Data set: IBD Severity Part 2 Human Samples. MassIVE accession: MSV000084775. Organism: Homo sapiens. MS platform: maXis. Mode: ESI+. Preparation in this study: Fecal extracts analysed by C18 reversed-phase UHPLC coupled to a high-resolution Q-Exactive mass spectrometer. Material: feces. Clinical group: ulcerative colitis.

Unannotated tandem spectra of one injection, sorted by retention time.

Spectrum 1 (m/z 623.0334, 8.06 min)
Dominant (40-100%)	343.1930 540.0037 623.0308
Intermediate (10-40%)	344.1979 393.9708 415.9714 455.9855 475.9934 477.9862 541.0080 558.0156
Minor (0-10%)	325.2140 331.9530 351.9573 395.9593 413.9725 457.9870 621.4056

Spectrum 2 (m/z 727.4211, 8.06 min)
Dominant (40-100%)	727.4218
Intermediate (10-40%)	337.2076 379.2865
Minor (0-10%)	339.1443 349.2236 367.2604 369.1465 369.2644 371.1169 371.1661 411.2322 437.2642 519.3488 667.4099 668.4155 724.4773 725.3574 725.5149

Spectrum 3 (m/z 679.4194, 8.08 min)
Dominant (40-100%)	679.4191
Intermediate (10-40%)	337.2049 349.2092 619.3994 620.4026
Minor (0-10%)	319.2027 320.1979 325.2166 338.2074 339.2190 340.2260 343.1990 350.2126 519.3447 520.3484 621.3999 645.4099 676.4850

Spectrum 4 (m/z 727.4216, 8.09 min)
Dominant (40-100%)	727.4171
Intermediate (10-40%)	369.2066 667.3948 668.3995
Minor (0-10%)	165.0506 193.0020 195.0990 237.1093 367.1414 370.2137 375.2237 725.5170

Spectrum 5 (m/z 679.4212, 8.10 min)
Dominant (40-100%)	679.4187
Intermediate (10-40%)	369.2069 375.2318 619.3980
Minor (0-10%)	197.0116 197.1336 321.2366 337.2115 338.2054 343.1910 349.2078 401.1452 519.3250 620.4034 622.3723 677.4015 677.4586

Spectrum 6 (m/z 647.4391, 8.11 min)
Dominant (40-100%)	337.2707 369.2079
Intermediate (10-40%)	338.2739 343.1939 370.2124
Minor (0-10%)	344.1969 349.2180 387.2220 388.2265 645.4190

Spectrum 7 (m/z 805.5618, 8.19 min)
Dominant (40-100%)	805.5613
Minor (0-10%)	226.9580 374.2710

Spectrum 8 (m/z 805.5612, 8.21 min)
Dominant (40-100%)	805.5601
Minor (0-10%)	306.2803 355.2556 357.2705 497.2933

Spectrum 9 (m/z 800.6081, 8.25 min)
Dominant (40-100%)	354.9913 355.2623 356.2693 485.3569 486.3645 712.5185

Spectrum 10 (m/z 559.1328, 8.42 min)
Dominant (40-100%)	559.1308
Minor (0-10%)	73.0447 90.9741 223.0587 225.0422 225.0674 227.0456 242.8458 286.0047 286.9996 302.0563 311.1469 355.0731 357.0622

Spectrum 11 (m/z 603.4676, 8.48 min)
Dominant (40-100%)	339.2207
Intermediate (10-40%)	321.2069 340.2229 357.2272
Minor (0-10%)	109.0993 123.0398 163.0719 189.0899 237.1095 322.2075 325.1609 327.2285 358.2300 443.2611 475.2246 476.2088 601.3138 601.4463

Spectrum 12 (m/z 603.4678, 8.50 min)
Dominant (40-100%)	339.2206
Intermediate (10-40%)	321.2069 340.2253 357.2305 358.2359
Minor (0-10%)	123.0390 221.1119 322.2094 327.2381 341.2263 601.4468

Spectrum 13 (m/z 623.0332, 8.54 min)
Dominant (40-100%)	540.0059 623.0305
Intermediate (10-40%)	393.9680 477.9904 558.0160
Minor (0-10%)	289.9418 351.9580 373.9656 413.9762 415.9717 455.9906 475.9942 478.9856 541.0076 559.0167

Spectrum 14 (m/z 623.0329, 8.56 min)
Dominant (40-100%)	540.0052 623.0319
Intermediate (10-40%)	393.9706 455.9866 477.9886 558.0181
Minor (0-10%)	333.9472 352.9405 353.9542 395.9662 413.9718 415.9715 475.9912 478.9808 541.0013

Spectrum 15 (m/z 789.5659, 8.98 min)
Dominant (40-100%)	789.5674
Minor (0-10%)	381.1833

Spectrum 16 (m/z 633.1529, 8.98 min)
Dominant (40-100%)	633.1509
Minor (0-10%)	73.0431 184.8929 225.0654 283.3181 355.0680 356.0652 357.0669 372.0986 373.0900 597.3995 631.4965

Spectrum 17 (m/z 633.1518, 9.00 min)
Dominant (40-100%)	633.1487
Minor (0-10%)	223.0645 226.0299 268.0006 269.9967 281.0569 286.0081 287.0115 299.0628 300.0676 301.0584 355.0705 356.0711 357.0671 361.0246 372.1018 373.1042 431.0799

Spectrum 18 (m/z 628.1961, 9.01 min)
Dominant (40-100%)	223.0625 355.0695
Intermediate (10-40%)	73.0464 224.0627 225.0418 266.9998 281.0508 285.0048 299.0599 356.0701 357.0680 359.0291 371.0981 372.0961
Minor (0-10%)	300.0605 341.0172 358.0652 360.0279

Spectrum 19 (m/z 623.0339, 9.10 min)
Dominant (40-100%)	540.0049 623.0323
Intermediate (10-40%)	393.9691 455.9897 475.9953 477.9926 541.0072 558.0141
Minor (0-10%)	167.9991 289.9431 290.9310 331.9527 351.9577 413.9769 415.9722 457.9830 494.0135 559.0186

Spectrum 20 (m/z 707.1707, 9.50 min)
Dominant (40-100%)	707.1691
Minor (0-10%)	149.0433 223.0624 225.0402 284.8123 299.0567 343.0115 355.0685 356.0609 357.0748 358.0692 360.0305 361.0262 372.0947 373.0984 446.7132

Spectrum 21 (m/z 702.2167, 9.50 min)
Dominant (40-100%)	223.0625 355.0675
Intermediate (10-40%)	149.0448 225.0456 281.0492 297.0822 299.0665 306.2792 307.2819 341.0171 356.0754 357.0661 359.0309 371.0972 372.1033 373.0994 429.0872 431.0882

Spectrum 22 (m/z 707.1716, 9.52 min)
Dominant (40-100%)	707.1694
Minor (0-10%)	223.0614 224.0619 225.0424 225.0612 299.0615 301.0581 355.0690 356.0675 357.0675 358.0738 359.0249 360.0254 361.0301 371.0973 372.0949 430.0822 431.0826

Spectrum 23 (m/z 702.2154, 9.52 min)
Dominant (40-100%)	355.0683
Intermediate (10-40%)	223.0628 281.0484 285.0107 299.0591 306.2768 356.0691 357.0695 359.0259 360.0281 371.0976 429.0851 445.1178
Minor (0-10%)	149.0441 225.0437 297.0783 298.0791 361.0220

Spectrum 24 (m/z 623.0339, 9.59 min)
Dominant (40-100%)	540.0059 623.0312
Intermediate (10-40%)	393.9698 415.9706 455.9834 475.9938 477.9911 558.0166
Minor (0-10%)	292.9223 331.9517 353.9576 413.9779 541.0081

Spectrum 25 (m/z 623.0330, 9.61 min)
Dominant (40-100%)	477.9884 540.0060 623.0305
Intermediate (10-40%)	393.9688 413.9783 415.9698 455.9854 475.9893 558.0159
Minor (0-10%)	331.9517 349.9648 351.9550 352.9400 353.9544 478.9869 541.0104 559.0156

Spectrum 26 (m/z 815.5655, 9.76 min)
Dominant (40-100%)	815.5622
Intermediate (10-40%)	340.3625
Minor (0-10%)	361.1576 812.4562 812.7315

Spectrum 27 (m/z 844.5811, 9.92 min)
Dominant (40-100%)	844.5848
Minor (0-10%)	190.9000 343.1350

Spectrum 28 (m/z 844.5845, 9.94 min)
Dominant (40-100%)	844.5818
Minor (0-10%)	244.1613 302.2073 338.8728 389.2716 782.2095

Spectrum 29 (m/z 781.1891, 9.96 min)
Dominant (40-100%)	781.1887
Intermediate (10-40%)	355.0710 356.0703
Minor (0-10%)	73.0458 149.0439 224.0630 281.0528 297.0788 299.0617 342.0175 357.0670 358.0658 359.0254 371.0970 372.1061 373.1018 430.0900 431.0827

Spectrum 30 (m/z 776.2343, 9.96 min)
Dominant (40-100%)	223.0634 299.0596 355.0695 356.0677 359.0247 371.0997
Intermediate (10-40%)	73.0452 281.0494 301.0556 357.0623 360.0347 361.0256 372.1049 373.0990 429.0878 430.0932 431.0940 445.1182
